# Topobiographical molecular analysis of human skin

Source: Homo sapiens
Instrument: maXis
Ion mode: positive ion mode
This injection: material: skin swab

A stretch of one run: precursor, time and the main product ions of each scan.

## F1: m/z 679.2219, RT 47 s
<mz>152.0513 157.0812 225.1073 234.0842 257.2464 321.0334 333.9710 337.1010 338.1087 339.1006 365.1321 366.1363 367.1502 379.1487 397.2448 405.0295 475.7803 493.4130 511.9962 540.6329 557.9944</mz>
<i>0.03 0.04 0.03 0.04 0.03 0.04 0.04 0.54 0.07 0.03 1.00 0.22 0.08 0.03 0.04 0.04 0.03 0.03 0.03 0.03 0.04</i>

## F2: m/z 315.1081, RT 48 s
<mz>105.0318 123.0503 137.1313 149.0193 149.0569 150.0614 157.0762 177.0887 178.0907 187.9637 217.1253 228.0369 244.0806 258.0090 279.2274 282.9908 287.0420 298.0902 313.0612 313.1587</mz>
<i>0.47 0.04 0.03 0.03 1.00 0.15 0.04 0.55 0.03 0.04 0.05 0.04 0.05 0.04 0.04 0.03 0.04 0.05 0.04 0.10</i>

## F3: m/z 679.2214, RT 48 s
<mz>163.0650 250.0933 337.1030 338.1054 339.1061 365.1336 366.0244 366.1378 367.1364</mz>
<i>0.04 0.03 0.61 0.23 0.06 1.00 0.04 0.24 0.07</i>

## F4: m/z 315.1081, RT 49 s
<mz>105.0321 106.0320 115.0530 146.0995 149.0580 150.0597 151.0634 157.0827 163.0752 166.9494 177.0879 178.0909 185.9250 191.1884 248.9032 270.9215 272.0222 277.0987 296.7051 313.0973</mz>
<i>0.55 0.03 0.05 0.04 1.00 0.13 0.05 0.06 0.05 0.04 0.58 0.08 0.04 0.04 0.04 0.04 0.05 0.05 0.04 0.03</i>

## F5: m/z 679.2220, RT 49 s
<mz>105.0329 337.1027 338.1038 339.1232 365.0817 365.1325 366.1353 367.1475</mz>
<i>0.03 0.39 0.15 0.06 0.04 1.00 0.43 0.07</i>

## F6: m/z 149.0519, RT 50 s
<mz>104.8796 105.0320 106.0339 115.0019 131.9773 147.0551</mz>
<i>0.08 1.00 0.18 0.10 0.08 0.09</i>

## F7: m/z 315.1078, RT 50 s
<mz>102.0645 105.0323 106.0363 109.0992 134.0949 137.0243 141.0942 149.0575 150.0598 151.0647 162.0992 163.0651 177.0601 177.0879 178.0911 181.0827 212.0087 227.2002 250.9305 253.9947 254.0232 255.1207 313.1606</mz>
<i>0.03 0.36 0.10 0.04 0.03 0.05 0.05 1.00 0.24 0.04 0.04 0.03 0.04 0.82 0.03 0.03 0.03 0.04 0.03 0.04 0.04 0.03 0.17</i>

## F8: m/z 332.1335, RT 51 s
<mz>105.0316 149.0583 150.0611</mz>
<i>0.17 1.00 0.14</i>

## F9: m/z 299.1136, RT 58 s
<mz>105.0324 106.0351 121.0994 137.9988 139.1479 149.9016 150.0598 162.1321 165.1279 166.0925 177.0883 187.0163 189.0856 191.1828 217.1927 229.0288 239.2325 255.0159 257.2455 258.2594 265.1375 275.1461 277.0556 284.1927 287.1128 297.1676 297.2327 299.1106</mz>
<i>0.20 0.07 0.09 0.09 0.09 0.10 0.10 0.09 0.08 0.08 1.00 0.11 0.08 0.12 0.10 0.08 0.08 0.10 0.21 0.08 0.08 0.10 0.08 0.08 0.08 0.10 0.08 0.08</i>

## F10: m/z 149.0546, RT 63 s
<mz>105.0314 105.9614 106.0376 113.0572 114.9720 120.0814 125.0340 130.9628 133.0277 146.9707 149.0567</mz>
<i>0.42 0.04 0.05 0.07 0.04 0.04 0.05 0.03 0.04 0.04 1.00</i>

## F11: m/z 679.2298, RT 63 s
<mz>164.0797 183.0330 226.0867 243.0941 313.9837 337.1016 338.1065 365.0438 365.1325 366.0511 366.1369 367.1381 369.1005 381.8168 571.2028 652.0416</mz>
<i>0.04 0.03 0.03 0.04 0.04 0.67 0.09 0.03 1.00 0.03 0.35 0.05 0.04 0.03 0.03 0.03</i>

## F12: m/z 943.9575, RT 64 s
<mz>238.9979 329.0048 337.0957 400.0951 607.2443 638.4516 663.3676 718.9312 786.0734 805.1567 813.7262 823.8812</mz>
<i>0.54 0.63 0.60 1.00 0.57 0.57 0.51 0.66 0.57 0.60 0.66 0.54</i>

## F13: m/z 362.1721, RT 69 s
<mz>105.0324 163.0737 164.0765 232.0706 321.1030</mz>
<i>0.37 1.00 0.21 0.04 0.03</i>

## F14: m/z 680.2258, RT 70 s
<mz>90.9614 262.8796 337.1020 338.1072 365.1326 366.1358 367.1349 453.1288</mz>
<i>0.03 0.03 0.60 0.09 1.00 0.22 0.07 0.03</i>

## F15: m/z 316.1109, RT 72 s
<mz>105.0321 123.0413 123.1096 135.1157 149.0579 149.1504 150.0607 164.9543 177.0880 178.0944 218.0081 232.8690 247.0018 251.0029</mz>
<i>0.30 0.04 0.04 0.06 1.00 0.04 0.15 0.03 0.41 0.10 0.04 0.04 0.04 0.04</i>

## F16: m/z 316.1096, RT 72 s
<mz>105.0316 106.0354 149.0585 150.0601 157.0819 177.0887 178.0920</mz>
<i>0.22 0.05 1.00 0.14 0.07 0.31 0.08</i>

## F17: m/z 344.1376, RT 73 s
<mz>105.0313 163.0733 164.0763 183.0974</mz>
<i>0.21 1.00 0.11 0.05</i>

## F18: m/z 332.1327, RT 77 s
<mz>105.0326 106.0367 149.0576 150.0598 151.0669 219.9587</mz>
<i>0.24 0.08 1.00 0.12 0.03 0.03</i>

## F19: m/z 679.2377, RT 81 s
<mz>282.9773 337.1008 338.1047 365.1332 366.1353 367.1378</mz>
<i>0.03 0.49 0.04 1.00 0.20 0.04</i>

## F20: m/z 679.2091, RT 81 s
<mz>105.0302 160.9898 197.1946 253.0353 337.1020 338.1049 365.1332 366.1370 367.1333 443.1036 501.1715 525.4623</mz>
<i>0.05 0.03 0.03 0.03 0.52 0.12 1.00 0.19 0.07 0.03 0.03 0.03</i>

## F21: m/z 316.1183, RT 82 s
<mz>95.0469 105.0320 106.0368 147.0068 149.0572 150.0608 172.0719 177.0880 178.0910 280.2316 306.1591 314.1589</mz>
<i>0.03 0.39 0.06 0.03 1.00 0.12 0.03 0.38 0.05 0.05 0.04 0.05</i>

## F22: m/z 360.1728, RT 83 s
<mz>105.0318 106.0350 163.0735 164.0760</mz>
<i>0.21 0.04 1.00 0.17</i>

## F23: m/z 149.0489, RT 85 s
<mz>105.0313 113.9608 129.9523 130.0202 132.0036 137.0428 141.0942 146.0370 146.0610 147.0819 147.1129</mz>
<i>1.00 0.13 0.15 0.18 0.12 0.14 0.13 0.12 0.13 0.09 0.13</i>

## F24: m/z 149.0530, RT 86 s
<mz>95.0848 100.0299 105.0310 106.0345 118.0460 143.0016</mz>
<i>0.09 0.12 1.00 0.12 0.14 0.11</i>

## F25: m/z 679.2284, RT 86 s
<mz>337.1018 338.1039 339.1016 365.1327 366.1376 367.1388 551.5272</mz>
<i>0.53 0.09 0.05 1.00 0.22 0.03 0.03</i>

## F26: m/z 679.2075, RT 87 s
<mz>337.1009 338.1050 339.1145 365.1331 366.1358 367.1401</mz>
<i>0.49 0.11 0.05 1.00 0.21 0.04</i>

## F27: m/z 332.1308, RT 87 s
<mz>105.0322 149.0577 150.0582 150.1669 165.9618 167.0675 173.0616 179.0630 202.0513 251.0877 253.9881 285.0714 298.1725</mz>
<i>0.34 1.00 0.12 0.03 0.04 0.03 0.04 0.04 0.04 0.04 0.04 0.03 0.03</i>

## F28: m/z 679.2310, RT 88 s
<mz>337.1033 338.1056 339.1079 365.1328 366.1346 367.1380</mz>
<i>0.58 0.07 0.06 1.00 0.11 0.06</i>

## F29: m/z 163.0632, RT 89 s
<mz>99.9564 105.0315 106.0310 111.0787 121.9723 137.9824 139.9816</mz>
<i>0.13 1.00 0.18 0.11 0.11 0.11 0.11</i>

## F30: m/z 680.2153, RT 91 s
<mz>243.0960 337.1014 338.1046 339.1096 365.1335 366.1365 367.1401</mz>
<i>0.03 0.54 0.17 0.04 1.00 0.27 0.03</i>

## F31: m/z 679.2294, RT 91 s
<mz>337.1020 338.1033 339.1082 365.1328 366.1372 367.1356</mz>
<i>0.57 0.14 0.04 1.00 0.27 0.05</i>

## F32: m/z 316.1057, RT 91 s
<mz>105.0325 106.0346 118.9517 133.0849 138.9579 149.0578 150.0618 151.0380 151.0661 152.0635 177.0896 178.0928 232.9113 243.0565 245.0661 259.9894 262.1836 263.1018 297.2325 314.1642</mz>
<i>0.24 0.09 0.04 0.03 0.03 1.00 0.10 0.03 0.03 0.03 0.39 0.09 0.03 0.03 0.04 0.04 0.03 0.03 0.03 0.03</i>

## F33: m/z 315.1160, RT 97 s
<mz>105.0310 106.0359 144.0592 149.0581 149.1018 150.0606 165.0207 177.0887 178.0895 199.0669 229.0319 243.2241 256.0042 257.0295 265.9994 274.0754 274.1742 279.1876 295.2157 313.1604</mz>
<i>0.43 0.03 0.03 1.00 0.05 0.14 0.03 0.30 0.09 0.04 0.04 0.04 0.03 0.04 0.04 0.04 0.04 0.03 0.03 0.20</i>

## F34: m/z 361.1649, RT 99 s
<mz>105.0325 159.1160 163.0729 164.0768 177.0865 182.0525 185.0423 199.0542 221.1160 331.2137 354.2719</mz>
<i>0.31 0.03 1.00 0.24 0.03 0.04 0.03 0.03 0.03 0.03 0.04</i>

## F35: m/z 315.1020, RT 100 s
<mz>105.0321 106.0340 124.0489 145.9890 149.0023 149.0573 150.0606 166.0874 177.0883 178.0940 179.0977 272.2583 273.0232 274.2170 297.0580 313.1594</mz>
<i>0.30 0.06 0.04 0.03 0.05 1.00 0.22 0.03 0.30 0.06 0.04 0.04 0.06 0.04 0.03 0.14</i>

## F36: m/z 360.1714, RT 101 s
<mz>105.0321 106.0351 163.0731 164.0751 165.0779 201.1087</mz>
<i>0.40 0.05 1.00 0.16 0.04 0.03</i>

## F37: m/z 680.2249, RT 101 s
<mz>146.0347 175.9771 234.0659 266.0870 337.1033 338.1073 339.1002 356.9038 365.1328 366.1357 367.1334 424.1272 599.0365 645.6606</mz>
<i>0.03 0.03 0.03 0.03 0.52 0.14 0.03 0.03 1.00 0.27 0.04 0.04 0.03 0.03</i>

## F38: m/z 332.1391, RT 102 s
<mz>105.0322 127.1459 149.0575 150.0630 151.0649 239.1054 312.0700 330.1929</mz>
<i>0.21 0.03 1.00 0.11 0.04 0.03 0.03 0.03</i>

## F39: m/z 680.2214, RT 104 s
<mz>105.0302 211.0601 337.1023 338.1078 339.1152 365.1325 366.1358 367.1331 368.1436 626.2327</mz>
<i>0.05 0.05 0.57 0.12 0.04 1.00 0.29 0.05 0.03 0.03</i>

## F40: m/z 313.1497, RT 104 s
<mz>97.9707 105.0307 106.0338 116.0532 125.0562 142.9779 149.0241 149.0580 150.0566 151.9802 177.0887 177.1288 199.1706 229.0137 248.1039 253.0082 288.0635 293.0554 311.0523</mz>
<i>0.06 0.50 0.05 0.06 0.06 0.05 0.05 1.00 0.09 0.06 0.31 0.06 0.05 0.06 0.05 0.07 0.06 0.06 0.05</i>

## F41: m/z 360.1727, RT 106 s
<mz>105.0315 163.0737 164.0760 177.0911 343.0092</mz>
<i>0.27 1.00 0.12 0.04 0.03</i>

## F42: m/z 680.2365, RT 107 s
<mz>280.1784 337.1009 338.1032 339.1030 365.1330 366.1351 367.1409 433.1124</mz>
<i>0.03 0.57 0.15 0.04 1.00 0.33 0.07 0.03</i>

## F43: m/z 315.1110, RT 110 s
<mz>80.0503 105.0310 106.0350 125.1273 149.0582 150.0623 177.0573 177.0890 178.0918 183.0355 184.1373 197.1136 199.1537 285.0244 297.1194 313.1548</mz>
<i>0.04 0.33 0.09 0.03 1.00 0.11 0.03 0.32 0.07 0.04 0.03 0.03 0.03 0.03 0.03 0.13</i>

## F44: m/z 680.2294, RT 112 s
<mz>337.1021 338.1060 339.1060 340.1137 365.1322 366.1387 367.1390 660.0566</mz>
<i>0.51 0.16 0.04 0.04 1.00 0.26 0.06 0.03</i>

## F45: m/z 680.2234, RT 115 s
<mz>337.1024 338.1051 365.1329 366.1380 367.1335</mz>
<i>0.52 0.16 1.00 0.26 0.09</i>

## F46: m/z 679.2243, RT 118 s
<mz>337.1021 338.1026 365.1318 366.1366 367.1402</mz>
<i>0.42 0.12 1.00 0.16 0.04</i>

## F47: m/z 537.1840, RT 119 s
<mz>178.9939 181.0479 203.0587 204.0997 215.0153 223.0937 225.1115 239.0869 241.0800 249.0662 250.0650 261.0613 297.2258 303.0813 323.9323 337.1012 338.1084 357.1741 365.1333 367.1417 375.9622 401.0818 443.0912 465.0303 498.4847 509.4978 523.1497 535.2053</mz>
<i>0.05 0.07 0.05 0.05 0.05 0.09 0.03 0.05 0.05 0.06 0.06 0.06 0.06 0.05 0.06 1.00 0.15 0.08 0.19 0.05 0.04 0.05 0.06 0.05 0.05 0.05 0.05 0.06</i>

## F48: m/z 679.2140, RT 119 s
<mz>337.1010 338.1064 365.1328 366.1369 367.1418 574.2859</mz>
<i>0.61 0.22 1.00 0.23 0.09 0.03</i>

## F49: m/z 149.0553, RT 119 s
<mz>104.9630 105.0316 106.0342 107.0509 113.9637 115.0509 117.0911 118.0320 118.0947 123.0792 132.0001 132.0800 138.0385 142.0570 147.0744 149.0576</mz>
<i>0.10 0.44 0.09 0.10 0.09 0.11 0.07 0.08 0.12 0.12 0.13 0.08 0.09 0.09 0.07 1.00</i>

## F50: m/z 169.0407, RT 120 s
<mz>93.0322 98.0359 103.0530 105.0355 109.0262 110.0340 111.0073 111.0788 118.9800 121.0972 124.0467 124.1087 124.8717 125.0562 126.0307 127.0674 130.0054 141.0526 142.0285 142.0534 149.9722 150.0135 151.0311 151.0734 153.0974 154.0224 160.0578 167.0688</mz>
<i>0.08 0.07 0.06 0.06 0.15 0.10 0.18 0.08 0.06 0.06 0.07 0.06 0.06 0.16 0.16 0.06 0.06 1.00 0.06 0.09 0.06 0.06 0.10 0.11 0.07 0.11 0.06 0.06</i>

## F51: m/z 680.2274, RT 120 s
<mz>337.1011 338.1050 339.1021 365.1321 366.1351 367.1392 383.0895 449.1229 452.1008</mz>
<i>0.59 0.17 0.03 1.00 0.23 0.05 0.04 0.03 0.04</i>
